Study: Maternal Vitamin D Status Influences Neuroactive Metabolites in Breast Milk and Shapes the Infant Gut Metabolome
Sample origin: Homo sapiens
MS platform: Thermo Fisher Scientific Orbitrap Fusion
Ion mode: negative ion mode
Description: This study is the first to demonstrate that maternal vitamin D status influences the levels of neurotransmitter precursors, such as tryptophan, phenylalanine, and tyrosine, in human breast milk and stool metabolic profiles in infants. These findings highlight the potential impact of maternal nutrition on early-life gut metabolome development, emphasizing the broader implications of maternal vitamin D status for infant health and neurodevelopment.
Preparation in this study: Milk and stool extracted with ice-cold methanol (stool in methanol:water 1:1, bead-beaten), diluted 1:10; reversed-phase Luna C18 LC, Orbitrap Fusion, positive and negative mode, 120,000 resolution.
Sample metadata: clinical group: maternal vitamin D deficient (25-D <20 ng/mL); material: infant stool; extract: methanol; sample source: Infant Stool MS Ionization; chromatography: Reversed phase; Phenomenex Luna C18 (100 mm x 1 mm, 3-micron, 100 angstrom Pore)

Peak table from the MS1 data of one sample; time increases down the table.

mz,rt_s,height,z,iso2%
117.9286,713,4.6e4,-,-
289.9730,713,2.9e4,-,-
202.0715,713,2.0e4,-,-
143.0349,714,3.0e4,-,-
112.9855,715,5.2e4,-,-
161.0820,715,1.7e4,-,-
287.0707,716,3.5e4,1,-
121.0294,716,3.4e4,-,-
194.0459,717,4.2e4,1,-
202.0715,718,2.1e4,-,-
176.0387,718,1.7e4,-,-
151.0400,719,9.4e4,1,-
297.0661,719,3.9e4,-,-
144.0666,719,6.3e4,-,-
174.9561,720,8.3e4,-,-
117.0556,720,6.2e4,-,-
163.0401,721,6.2e4,1,-
363.1081,721,3.1e4,-,-
249.0381,721,2.9e4,1,-
442.9003,721,2.5e4,-,-
193.0540,721,2.4e4,-,-
311.0084,721,1.7e4,-,-
135.0451,721,5.5e4,1,-
115.0400,721,4.2e4,-,-
416.0198,721,1.8e4,-,-
145.9309,722,1.2e5,-,-
117.9286,722,4.2e4,-,-
280.9754,722,3.3e4,1,-
261.1245,723,2.5e4,-,-
208.0615,723,2.7e4,-,-
117.0192,724,4.9e4,1,-
117.0556,724,5.3e4,-,-
112.9855,725,5.7e4,-,-
224.0565,725,2.6e4,-,-
202.0716,725,1.8e4,-,-
117.9286,726,4.8e4,-,-
293.1004,726,2.3e4,-,-
262.1296,726,2.1e4,-,-
144.0666,726,6.7e4,-,-
157.0506,727,2.2e4,-,-
